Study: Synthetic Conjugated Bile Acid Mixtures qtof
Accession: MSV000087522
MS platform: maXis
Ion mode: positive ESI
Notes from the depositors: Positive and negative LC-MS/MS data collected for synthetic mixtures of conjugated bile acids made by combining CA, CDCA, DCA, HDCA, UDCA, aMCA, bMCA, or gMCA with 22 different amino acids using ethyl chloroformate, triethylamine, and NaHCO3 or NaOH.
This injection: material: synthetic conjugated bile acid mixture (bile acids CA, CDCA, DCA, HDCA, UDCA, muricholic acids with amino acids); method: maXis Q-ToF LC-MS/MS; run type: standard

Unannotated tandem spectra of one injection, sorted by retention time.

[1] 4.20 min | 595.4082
strong (>30%): 595.406
medium (5-30%): 120.064 173.133 504.261 522.268 540.285 592.379 593.395
weak (<5%): 84.078 121.100 135.042 149.136 169.055 201.169 301.171 319.233 355.266 376.163 392.170 411.669 429.234 442.220 486.271 495.738 496.272 505.304 508.274 509.234 510.301 541.301 547.388 555.301 561.261 577.426 592.469 593.453

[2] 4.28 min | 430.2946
strong (>30%): 430.296
medium (5-30%): 84.043 105.067 134.961 147.122 148.050 158.976 159.120 175.119 177.137 181.098 182.105 183.126 192.145 196.948 199.154 208.141 213.171 221.081 223.148 227.184 234.075 243.130 249.000 262.064 262.211 264.008 281.190 295.252 309.255 310.221 313.113 320.268 321.098 338.256 355.262

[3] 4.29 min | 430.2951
strong (>30%): 430.292
medium (5-30%): 129.104 131.091 147.119 158.108 161.135 162.148 163.037 166.122 178.136 200.082 229.055 232.061 241.165 283.249 311.023 311.880 317.104 319.245 337.255 338.261 354.281 355.265 372.298 376.458 379.182
weak (<5%): 185.113 185.138 199.147 220.113 227.102 267.207 331.226 343.022 390.008 395.363

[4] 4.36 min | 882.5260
strong (>30%): 198.079 552.333 553.335 570.344 588.353
medium (5-30%): 152.072 199.083 337.257 534.323 535.323 554.339 571.346 589.356
weak (<5%): 153.074 161.133 181.051 280.119 319.248 338.257 355.265 506.330 536.329 555.340 572.350 590.361

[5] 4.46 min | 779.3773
strong (>30%): 343.098 389.103
medium (5-30%): 208.045 237.025 254.051 297.056 319.246 337.254 343.061 344.103 345.094 355.271 390.107 391.099 697.344 725.350 743.358 744.359 761.368
weak (<5%): 159.117 160.061 161.133 211.148 228.098 230.052 255.054 280.066 326.071 338.254 353.088 371.090 442.300 502.313 608.309 726.349 762.362

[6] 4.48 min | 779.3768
strong (>30%): 254.051 343.099 389.104
medium (5-30%): 208.044 237.024 297.059 319.244 337.257 343.062 344.102 345.104 390.105 391.105 697.346 725.344 726.345 743.356 744.359 761.365
weak (<5%): 160.061 161.130 175.113 199.151 230.048 255.056 338.255 344.064 353.087 355.266 371.093 608.303 698.316 698.352 745.349 762.374 779.371

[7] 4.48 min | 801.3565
strong (>30%): 801.360
medium (5-30%): 159.079 411.082
weak (<5%): 115.085 123.122 158.118 161.082 187.136 209.079 237.029 249.082 263.184 280.089 281.191 295.251 320.250 324.045 343.075 345.051 355.268 365.073 370.093 410.252 428.303 444.296 462.313 502.314 515.335 550.297 559.722 577.280 736.481 749.208 755.327 783.349 790.002

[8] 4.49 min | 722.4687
strong (>30%): 547.387 722.468
medium (5-30%): 156.108 175.122 548.395 719.366
weak (<5%): 110.073 112.039 112.086 158.097 173.059 176.125 179.115 199.109 201.102 236.956 355.263 387.143 413.269 470.318 471.327 494.337 500.295 518.284 520.281 524.303 528.360 549.401 566.380 576.321 579.265 585.357 591.402 609.389 686.336 720.370

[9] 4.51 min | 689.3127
strong (>30%): 178.017 253.034 299.040 474.269
medium (5-30%): 120.011 122.028 157.102 159.120 161.133 171.121 180.034 209.991 243.175 254.037 255.030 267.013 300.043 301.038 309.260 319.241 335.240 337.256 338.257 353.252 355.265 475.272 476.286 492.278 493.283 635.284 636.286 653.298
weak (<5%): 185.134 191.982 199.153 607.284

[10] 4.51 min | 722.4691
strong (>30%): 547.384 722.469
medium (5-30%): 158.094 175.122 548.392
weak (<5%): 86.095 115.088 116.072 128.069 134.044 147.118 156.107 159.082 173.058 219.108 232.063 242.062 248.060 469.337 470.349 500.305 501.378 512.354 513.355 529.378 549.388 565.393 566.395 576.346 607.288 609.380 609.413 610.394 684.229 719.389 720.385

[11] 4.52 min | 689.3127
strong (>30%): 299.041 474.270
medium (5-30%): 178.003 180.035 253.035 267.013 300.042 319.246 337.255 355.267 475.275 492.279 493.284 510.290 635.275 653.291
weak (<5%): 120.011 122.028 159.121 161.135 163.113 177.134 191.983 209.993 210.992 301.035 309.225 335.245 338.260 381.079 456.258 457.267 476.285 636.290 654.290 687.342

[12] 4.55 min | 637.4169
strong (>30%): 547.386 548.389 637.417
medium (5-30%): 158.094 175.121 549.393
weak (<5%): 112.088 115.086 116.070 176.123 337.256 470.327 494.341 512.350 513.349 529.376

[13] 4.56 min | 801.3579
strong (>30%): 801.359
medium (5-30%): 182.083 324.054 411.088 500.300 616.326 617.381
weak (<5%): 82.946 132.066 132.098 136.073 175.035 184.059 253.082 261.158 312.147 389.101 394.161 483.083 502.290 528.341 597.345 599.303 614.341 617.320 638.448 654.435 665.918 682.210 683.349 684.329 689.257 700.199 770.448 771.294 799.381

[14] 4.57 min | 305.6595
strong (>30%): 95.085 159.115 206.122 215.122 224.126 238.041
medium (5-30%): 85.064 105.068 109.099 117.069 123.045 150.075 165.055 165.990 173.134 181.104 188.111 196.127 197.109 200.114 202.134 205.120 214.096 220.030 224.026 225.130 226.122 233.137 237.166 242.129 256.055 260.130 265.154 274.060 293.246

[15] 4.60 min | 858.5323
strong (>30%): 182.083 536.338 537.341 554.349 572.358
medium (5-30%): 136.076 165.057 183.087 337.255 355.265 518.328 519.332 538.341 555.352 573.361
weak (<5%): 137.081 241.159 264.127 319.244 338.260 490.328 491.343 520.342 556.357 574.362 594.337 617.372 618.372

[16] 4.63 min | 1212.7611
strong (>30%): 617.377 618.376 619.379
medium (5-30%): 620.380
weak (<5%): 228.100 621.382 640.355

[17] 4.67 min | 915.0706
strong (>30%): 617.376 618.381
medium (5-30%): 513.332 559.372 595.397 596.399 612.361 619.384 639.363
weak (<5%): 127.038 159.079 355.265 470.336 506.344 514.342 515.341 529.350 541.359 542.373 560.370 561.372 577.388 596.361 597.403 613.355 618.147 620.384 625.857 633.344 634.347 635.335 640.362 642.316 649.312 650.305 913.440

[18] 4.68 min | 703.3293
strong (>30%): 192.035 313.055
medium (5-30%): 120.012 122.026 159.117 178.001 194.050 224.008 267.014 267.050 314.058 315.051 319.243 335.239 337.252 338.260 355.262 456.261 474.270 475.270 476.280 492.281 510.288 639.356 649.295 667.306
weak (<5%): 142.087 148.044 161.135 175.115 176.041 353.252 458.274 493.278 650.295 668.315

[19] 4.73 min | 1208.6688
strong (>30%): 313.055 506.348 667.307 668.310 685.319 703.329
medium (5-30%): 267.049 315.052 337.254 470.328 471.328 474.270 488.339 492.278 507.356 528.328 649.296 650.298 669.307 670.311 686.322 687.323 704.333 705.331
weak (<5%): 177.999 452.313 475.273 476.273 508.360 603.260 617.375 618.372 621.291 639.314 726.303 748.309

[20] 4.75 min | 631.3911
strong (>30%): 631.392
medium (5-30%): 513.369
weak (<5%): 84.079 152.034 173.102 241.081 470.324 514.371 515.364 585.351 586.342 611.328 614.387

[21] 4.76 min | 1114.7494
strong (>30%): 527.349 573.391 574.394 591.401 609.411 610.414
medium (5-30%): 84.079 219.136 438.340 456.349 506.350 509.338 528.352 555.379 556.385 575.400 592.404 611.417
weak (<5%): 85.083 173.095 201.126 337.257 420.328 439.341 457.357 470.328 474.362 488.341 507.350 510.344 529.357 545.362 557.383 576.400 593.404 631.396

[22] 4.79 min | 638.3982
strong (>30%): 113.071 142.088 231.100
medium (5-30%): 114.055 141.069 143.093 185.095 187.110 202.084 213.088 230.117 232.105 248.127
weak (<5%): 84.078 86.095 90.053 98.095 116.075 118.087 141.101 157.062 169.107 185.061 198.111 202.115 205.127 214.092 233.108 249.129 337.255 356.276 452.313 453.335 470.333 551.314 631.386

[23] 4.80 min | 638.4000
strong (>30%): 142.087 231.101
medium (5-30%): 113.071 114.054 141.067 143.089 185.095 187.110 202.085 230.117 232.101 248.128
weak (<5%): 84.080 98.094 114.074 115.087 116.072 118.086 157.061 173.096 185.057 186.152 188.114 203.084 213.092 213.167 214.091 219.137 249.129 319.245 337.256 470.323 506.357 527.341 547.390 635.400

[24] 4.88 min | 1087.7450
strong (>30%): 355.266 373.276 391.287 504.316 522.326 540.336 541.340
medium (5-30%): 150.059 356.268 374.280 392.290 486.307 505.318 523.329 542.338 817.578 818.585
weak (<5%): 337.255 338.258 343.266 375.283 393.293 487.309 506.318 507.315 524.331 525.334 543.339 819.590

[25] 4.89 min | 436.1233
strong (>30%): 318.097 436.123
medium (5-30%): 246.077 319.096 364.102 390.081
weak (<5%): 217.051 247.082 290.075 320.099 322.066 355.262 365.109 366.108 390.115 391.078 392.148 408.087 418.115 433.285

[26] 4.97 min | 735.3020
strong (>30%): 182.094 228.099 345.029 530.348 531.351
medium (5-30%): 147.115 151.987 156.079 192.031 195.052 209.974 228.034 298.991 299.021 337.259 338.258 339.259 346.034 347.021 356.263 431.276 447.240 454.337 513.339 527.313 529.300 532.352 544.279 546.308 547.320 562.339 564.319 600.362 601.378 715.382 733.399

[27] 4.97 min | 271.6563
strong (>30%): 254.251
medium (5-30%): 100.071 102.094 105.070 106.085 113.963 130.014 131.005 133.100 143.086 149.137 152.068 153.030 159.116 163.087 166.886 169.072 183.130 185.104 186.134 187.107 196.181 205.102 208.180 219.040 224.126 226.256 253.116 255.259 256.262

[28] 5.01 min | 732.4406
strong (>30%): 156.078 546.355 547.363
medium (5-30%): 95.057 110.071 116.073 120.083 166.086 182.094 228.101 272.091 337.247 472.350 510.362 528.343 530.352 531.350 576.321 599.365 600.363 616.392 661.410 662.404 663.394 664.409 730.461 732.450
weak (<5%): 138.066 143.114 156.039 222.160 345.021 485.312 520.343 520.756 687.352

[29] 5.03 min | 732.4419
strong (>30%): 546.355 547.355
medium (5-30%): 96.095 110.071 143.108 156.079 156.101 157.082 166.087 228.102 272.088 510.326 528.344 544.368 548.363 599.369 600.361 661.405 662.403 663.411 664.410 732.435
weak (<5%): 149.137 161.130 301.077 326.145 327.143 341.176 486.332 495.331 511.346 512.233 530.356 576.332 602.363 616.381

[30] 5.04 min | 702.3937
strong (>30%): 702.392
medium (5-30%): 295.095 430.299 557.356 584.370 656.350
weak (<5%): 150.060 155.042 183.079 204.124 227.102 249.052 264.127 266.080 273.098 296.095 297.104 310.129 431.286 523.323 528.268 558.364 559.374 563.712 569.361 570.365 585.364 592.286 612.357 613.347 614.356 615.353 639.349 657.354 658.364 665.369
